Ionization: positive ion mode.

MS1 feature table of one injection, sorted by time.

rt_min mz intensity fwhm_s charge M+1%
3.93 442.118 1.6e1 4 - -
3.94 1244.310 1.8e1 2 - -
3.94 617.093 9.1e0 3 - -
3.95 609.141 4.2e1 4 - -
3.95 675.776 9.1e0 3 - -
3.96 447.091 1.7e1 2 - -
3.97 112.017 1.1e1 9 - -
3.99 114.970 1.2e1 8 - -
3.99 102.091 9.1e0 8 - -
4.00 111.986 1.8e1 8 - -
4.01 110.017 1.2e1 6 - -
4.02 582.143 2.7e1 3 - -
4.03 411.201 3.7e1 3 - -
4.03 182.976 1.3e1 3 - -
4.03 209.156 5.4e1 3 - -
4.03 191.145 2.7e1 2 - -
4.04 128.954 4.2e1 4 - -
4.04 186.960 2.3e1 4 - -
4.04 145.937 1.0e1 4 - -
4.05 652.806 4.9e1 3 - -
4.05 661.307 1.1e1 3 - -
4.07 592.604 3.6e1 3 - -
4.07 452.233 3.1e1 3 - -
4.07 708.069 2.3e1 4 - -
4.07 112.015 1.1e1 5 - -
4.08 445.116 3.4e1 3 - -
4.08 330.545 2.7e1 4 - -
4.08 589.130 2.5e1 4 - -
4.08 584.617 1.9e1 3 - -
4.08 280.028 1.1e1 4 - -
4.08 591.603 4.3e1 3 - -
4.08 581.138 2.6e1 4 - -
4.08 310.033 2.5e1 4 - -
4.09 564.927 3.9e1 4 - -
4.09 529.130 2.0e1 4 - -
4.10 925.205 5.7e1 3 - -
4.10 959.144 2.6e1 2 - -
4.10 111.981 9.1e0 4 - -
4.11 1294.193 4.4e1 3 - -
4.11 613.141 2.1e1 5 - -
4.12 293.067 4.2e1 3 - -
4.12 470.253 3.9e1 2 - -
4.14 453.121 9.1e0 3 - -
4.14 447.089 1.3e1 4 - -
4.15 141.960 2.9e1 18 - -
4.15 375.128 2.4e1 4 - -
4.15 112.964 1.1e1 5 - -
4.16 128.951 3.8e1 16 - -
4.16 117.938 1.0e1 6 - -
4.17 773.185 5.0e1 4 1 39
4.18 592.106 5.5e1 3 - -
4.18 303.144 4.8e1 4 - -
4.18 665.076 2.4e1 3 - -
4.18 310.038 2.1e1 4 - -
4.18 660.074 1.4e1 4 - -
4.18 302.052 1.3e1 3 - -
4.18 112.018 1.2e1 4 - -
4.19 1183.226 4.0e1 3 - -
4.19 1184.211 2.4e1 3 - -
4.19 589.155 1.9e1 3 - -
4.19 618.556 1.6e1 4 - -
4.19 115.967 1.0e1 10 - -
4.19 901.159 1.0e1 5 1 74
4.19 548.155 4.9e1 4 1 34
4.19 331.548 1.3e1 5 - -
4.20 563.205 4.4e1 4 - -
4.20 111.985 1.7e1 8 - -
4.20 612.158 1.2e1 7 - -
4.21 139.020 1.0e1 4 - -
4.22 181.051 3.0e1 3 - -
4.22 459.273 1.4e1 3 - -
4.22 158.004 1.3e1 4 - -
4.24 481.263 2.8e1 3 - -
4.24 110.017 1.2e1 6 - -
4.26 111.019 2.8e1 23 - -
4.28 236.939 1.7e1 5 - -
4.28 564.195 1.2e1 3 - -
4.29 114.970 1.3e1 7 - -
4.30 563.215 3.4e1 4 - -
4.30 1242.239 5.2e1 2 1 97
4.30 1212.307 3.2e1 3 - -
4.30 449.104 2.2e1 5 - -
4.30 633.101 1.9e1 4 - -
4.30 325.043 1.5e1 4 - -
4.31 633.116 2.2e1 3 - -
4.35 186.957 3.1e1 17 - -
4.35 111.988 1.7e1 7 - -
4.36 115.963 1.5e1 7 - -
4.37 141.961 3.6e1 11 - -
4.38 112.955 1.0e1 5 - -
4.39 579.185 1.4e1 6 - -
4.41 756.186 5.2e1 3 - -
4.41 406.050 2.6e1 2 - -
4.41 105.035 2.0e1 4 - -
4.41 525.293 2.0e1 3 - -
4.41 147.046 1.7e1 4 - -
4.41 542.197 1.3e1 4 - -
4.41 345.151 2.0e1 4 - -
4.41 795.140 1.3e1 4 - -
4.41 773.179 1.1e1 5 - -
4.43 791.209 4.6e1 5 - -
4.43 801.185 3.3e1 4 - -
4.44 841.128 5.0e1 4 1 37
4.44 648.161 4.4e1 3 - -
4.44 627.960 4.2e1 3 - -
4.44 840.109 4.1e1 3 - -
4.44 623.112 2.7e1 4 - -
4.44 793.213 1.5e1 4 - -
4.44 682.097 1.3e1 4 - -
4.45 819.193 5.4e1 4 1 71
4.45 802.187 2.7e1 3 - -
4.45 545.192 2.7e1 3 - -
4.45 681.107 2.6e1 4 - -
4.45 145.929 1.1e1 6 - -
4.47 611.173 2.5e1 3 - -
4.47 112.018 1.2e1 4 - -
4.49 249.116 1.5e1 4 - -
4.50 579.167 3.5e1 6 1 30
4.50 186.958 3.4e1 5 - -
4.50 737.404 1.9e1 3 - -
4.50 736.733 1.7e1 4 1 53
4.52 112.015 1.9e1 5 - -
4.52 169.978 1.3e1 11 - -
4.53 112.957 1.2e1 8 - -
4.54 139.021 1.1e1 3 - -
4.54 737.082 1.1e1 3 - -
4.54 514.900 1.0e1 3 - -
4.54 110.019 9.1e0 16 - -
4.55 682.139 3.6e1 2 - -
4.55 145.931 1.2e1 13 - -
4.55 535.152 1.0e1 3 - -
4.56 596.176 3.0e1 3 - -
4.57 114.970 1.3e1 10 - -
4.57 593.155 2.8e1 8 - -
4.58 111.020 4.0e1 36 - -
4.58 496.212 2.4e1 3 - -
4.58 156.970 1.0e1 4 - -
4.59 577.149 2.8e1 7 1 36
4.59 611.164 2.4e1 9 - -
4.60 788.195 1.7e1 4 - -
4.61 112.018 1.6e1 8 - -
4.61 171.990 1.4e1 3 - -
4.61 147.048 1.0e1 4 - -
4.63 370.245 1.9e1 4 - -
4.63 111.986 1.6e1 6 - -
4.63 100.511 9.1e0 6 - -
4.64 625.169 1.7e1 6 - -
4.64 115.965 1.7e1 18 - -
4.65 609.166 1.1e1 3 - -
4.66 596.164 1.9e1 9 - -
4.67 340.078 3.4e1 4 - -
4.67 193.083 1.7e1 2 - -
4.67 175.080 1.3e1 2 - -
4.68 358.136 4.9e1 4 - -
4.68 137.059 3.0e1 4 - -
4.68 434.015 1.4e1 3 - -
4.68 156.967 9.1e0 4 - -
4.70 100.509 1.1e1 9 - -
4.70 608.392 1.1e1 4 - -
4.72 110.017 1.4e1 4 - -
4.74 186.955 3.0e1 8 - -
4.75 831.238 2.3e1 3 - -
4.76 655.182 2.5e1 3 - -
4.77 110.019 1.0e1 5 - -
4.78 479.118 3.7e1 3 - -
4.78 171.993 1.3e1 4 - -
4.79 788.210 1.0e1 4 - -
4.80 141.960 4.1e1 24 - -
4.80 565.140 1.1e1 5 - -
4.81 186.959 3.0e1 10 - -
4.81 578.164 2.0e1 7 - -
4.81 624.262 1.3e1 3 - -
4.81 154.993 1.3e1 5 - -
4.82 111.983 1.9e1 5 - -
4.82 159.966 1.4e1 7 - -
4.82 498.262 1.1e1 6 - -
4.83 186.957 3.2e1 14 - -
4.83 112.018 2.1e1 8 - -
4.85 857.130 2.1e1 3 - -
4.85 112.962 1.3e1 8 - -
4.85 428.576 1.0e1 2 - -
4.85 448.089 9.1e0 3 - -
4.87 855.144 5.5e1 4 - -
4.87 854.138 4.8e1 3 - -
4.87 804.566 4.5e1 4 - -
4.87 375.001 3.0e1 4 - -
4.87 679.100 2.3e1 6 - -
4.87 429.074 1.9e1 3 - -
4.87 303.050 1.3e1 4 - -
4.87 111.987 1.2e1 4 - -
4.88 165.055 2.9e1 3 - -
4.88 1565.342 2.3e1 4 - -
4.88 813.159 2.0e1 4 - -
4.88 784.165 1.5e1 4 - -
4.88 479.096 1.1e1 5 - -
4.88 829.123 1.0e1 6 - -
4.89 795.145 5.4e1 4 - -
4.89 840.126 1.3e1 3 - -
4.89 814.175 1.0e1 3 - -
4.89 650.065 9.1e0 3 - -
4.90 177.056 5.8e1 5 - -
4.90 1594.315 3.0e1 4 1 77
4.90 797.663 2.7e1 3 - -
4.90 809.152 2.0e1 3 - -
4.90 414.060 1.7e1 3 - -
4.90 824.629 1.6e1 5 - -
4.90 565.146 1.3e1 3 - -
4.90 648.074 4.3e1 3 - -
4.90 413.060 2.6e1 3 - -
4.90 398.057 1.8e1 5 - -
4.90 139.988 9.1e0 13 - -
4.92 596.168 1.7e1 6 - -
4.93 186.960 3.0e1 14 - -
4.94 301.072 3.3e1 4 - -
4.94 273.168 1.4e1 3 - -
4.95 114.972 1.2e1 10 - -
4.96 156.970 1.1e1 5 - -
4.96 595.166 4.4e1 20 - -
4.96 115.967 1.7e1 10 - -
4.98 580.180 1.5e1 4 - -
4.98 596.162 1.1e1 7 - -
4.99 567.168 5.2e1 3 - -
5.00 355.122 2.5e1 4 - -
5.00 145.931 1.3e1 5 - -
5.00 159.968 1.1e1 2 - -
5.01 113.965 5.9e1 41 - -
5.01 112.013 1.8e1 4 - -
5.01 348.083 1.0e1 3 - -
5.01 578.154 2.1e1 7 - -
5.02 154.991 1.3e1 8 - -
5.03 594.269 1.5e1 4 - -
5.04 515.186 4.3e1 3 1 44
5.04 169.977 1.3e1 2 - -
5.05 189.091 2.2e1 3 - -
5.05 493.136 2.0e1 3 - -
5.06 141.959 3.6e1 4 - -
5.06 331.082 1.9e1 5 - -
5.06 546.121 1.3e1 3 - -
5.07 171.995 1.0e1 3 - -
5.07 701.175 1.2e1 7 - -
5.08 145.935 1.2e1 7 - -
5.10 158.005 1.4e1 10 - -
5.11 111.986 1.9e1 5 - -
5.12 347.076 4.1e1 3 - -
5.12 509.133 2.5e1 5 - -
5.12 154.995 1.5e1 8 - -
5.13 744.213 1.4e1 3 - -
5.13 139.021 9.1e0 4 - -
5.14 763.182 2.3e1 4 - -
5.14 110.020 1.3e1 9 - -
5.15 141.960 3.9e1 8 - -
5.15 102.016 1.3e1 5 - -
5.16 317.032 5.5e1 3 - -
5.16 787.198 3.2e1 4 - -
5.16 595.162 3.2e1 4 - -
5.16 393.186 1.5e1 4 - -
5.17 570.195 1.6e1 3 - -
5.17 115.966 1.3e1 5 - -
5.17 596.178 9.1e0 2 - -
5.19 145.937 1.3e1 2 - -
5.20 800.175 1.5e1 5 - -
5.21 186.957 3.1e1 12 - -
5.23 139.023 1.0e1 5 - -
5.24 357.131 3.9e1 4 - -
5.24 801.235 2.4e1 4 - -
5.25 112.015 1.8e1 5 - -
5.25 191.147 1.6e1 4 - -
5.25 112.956 1.4e1 2 - -
5.25 114.972 9.1e0 6 - -
5.27 105.035 1.9e1 4 - -
5.27 156.975 1.0e1 5 - -
5.28 862.194 1.6e1 4 - -
5.29 112.017 2.0e1 6 - -
5.29 843.159 1.5e1 3 - -
5.29 159.967 1.2e1 6 - -
5.29 156.975 1.0e1 5 - -
5.30 546.044 1.9e1 4 - -
5.30 605.083 1.6e1 4 - -
5.30 171.992 1.2e1 8 - -
5.30 114.967 1.1e1 5 - -
5.31 1007.241 5.7e1 3 - -
5.32 590.075 2.9e1 3 - -
5.32 771.227 2.9e1 3 - -
5.32 636.040 1.9e1 4 - -
5.32 1500.335 1.3e1 3 - -
5.33 757.190 3.5e1 5 1 49
5.33 495.605 2.0e1 3 - -
5.34 525.127 3.9e1 3 - -
5.34 332.082 2.4e1 3 - -
5.34 214.182 4.9e1 4 - -
5.34 158.002 1.4e1 5 - -
5.34 112.958 1.3e1 6 - -
5.35 145.932 1.4e1 5 - -
5.36 845.216 3.6e1 2 - -
5.36 133.103 2.7e1 3 - -
5.36 416.265 2.7e1 3 - -
5.37 799.165 2.0e1 3 - -
5.37 149.132 1.1e1 4 - -
5.38 195.137 1.7e1 4 - -
5.38 139.987 1.1e1 11 - -
5.39 186.961 3.0e1 5 - -
5.40 114.971 9.6e0 4 - -
5.40 186.958 3.3e1 10 - -
5.40 836.268 1.3e1 4 - -
5.40 156.970 1.2e1 6 - -
5.41 169.981 1.7e1 6 - -
5.41 520.225 1.3e1 5 - -
5.43 449.115 9.6e0 4 - -
5.45 141.961 3.8e1 23 - -
5.46 145.934 1.6e1 5 - -
5.49 102.093 9.1e0 8 - -
5.51 159.966 1.3e1 4 - -
5.52 744.215 4.7e1 4 - -
5.52 110.020 1.2e1 4 - -
5.53 111.981 1.8e1 4 - -
5.54 515.116 2.3e1 4 - -
5.54 154.994 1.3e1 5 - -
5.55 671.206 3.0e1 4 - -
5.55 495.138 2.6e1 5 - -
5.55 182.971 1.2e1 4 - -
5.56 711.190 4.2e1 5 - -
5.56 491.122 2.3e1 3 - -
5.56 100.512 1.3e1 7 - -
5.57 317.244 1.8e1 3 - -
5.60 595.302 1.7e1 4 - -
5.60 169.984 1.5e1 4 - -
5.61 158.006 1.3e1 5 - -
5.66 741.204 1.3e1 3 - -
5.66 156.968 9.1e0 6 - -
5.67 719.218 5.5e1 3 1 41
5.67 660.197 3.3e1 5 - -
5.67 454.258 1.4e1 3 - -
5.67 117.938 1.3e1 3 - -
5.68 803.239 5.2e1 4 - -
5.68 771.241 2.1e1 2 - -
5.69 145.931 1.4e1 3 - -
5.71 128.952 5.4e1 71 - -
5.71 568.174 1.3e1 3 - -
5.72 110.019 1.8e1 14 - -
5.72 130.010 1.0e1 3 - -
5.72 741.195 1.4e1 4 - -
5.74 115.965 1.9e1 6 - -
5.74 236.939 1.3e1 4 - -
5.75 111.985 1.9e1 5 - -
5.76 771.208 5.7e1 5 1 45
5.76 229.144 1.4e1 5 - -
5.76 171.995 1.3e1 11 - -
5.76 156.972 1.0e1 7 - -
5.78 111.981 1.9e1 5 - -
5.80 186.961 3.5e1 9 - -
5.82 100.509 1.9e1 15 - -
5.84 468.230 1.6e1 4 - -
5.84 143.957 1.0e1 3 - -
5.86 154.991 1.6e1 5 - -
5.87 128.951 4.6e1 5 - -
5.87 141.960 4.5e1 21 - -
5.87 111.520 1.0e1 10 - -
5.89 110.018 1.5e1 8 - -
5.90 1486.500 1.0e1 2 - -
5.93 121.030 2.1e1 4 - -
5.93 1287.942 1.5e1 3 - -
5.93 775.214 1.1e1 4 - -
5.94 139.038 3.8e1 3 - -
5.95 358.141 1.6e1 3 - -
5.95 689.203 1.1e1 5 - -
5.96 159.967 1.1e1 5 - -
5.98 169.975 1.4e1 5 - -
5.98 139.987 1.3e1 4 - -
5.99 111.985 2.1e1 8 - -
6.00 745.197 1.4e1 5 - -
6.00 687.192 1.1e1 4 - -
6.00 156.970 1.3e1 5 - -
6.00 171.992 1.2e1 4 - -
6.01 236.937 1.2e1 5 - -
6.04 115.966 1.6e1 3 - -
6.05 186.960 3.5e1 6 - -
6.06 469.109 2.3e1 3 - -
6.06 171.995 1.7e1 5 - -
6.06 115.964 1.7e1 6 - -
6.07 699.184 5.8e1 5 1 35
6.07 139.022 9.1e0 3 - -
6.08 128.950 5.3e1 4 - -
6.09 141.958 4.6e1 6 - -
6.09 659.193 3.4e1 6 - -
6.09 775.197 2.5e1 4 - -
6.09 236.940 1.0e1 7 - -
6.11 111.983 2.2e1 16 - -
6.11 100.509 1.1e1 12 - -
6.12 158.002 1.3e1 5 - -
6.12 671.181 1.0e1 5 - -
6.14 690.198 1.8e1 4 - -
6.15 629.131 3.0e1 4 - -
6.16 186.957 4.6e1 15 - -
6.16 182.982 1.4e1 5 - -
6.16 112.957 1.3e1 8 - -
6.16 689.204 5.9e1 6 1 36
6.17 110.018 2.1e1 16 - -
6.18 141.960 4.1e1 18 - -
6.18 112.014 2.5e1 7 - -
6.19 169.979 1.7e1 9 - -
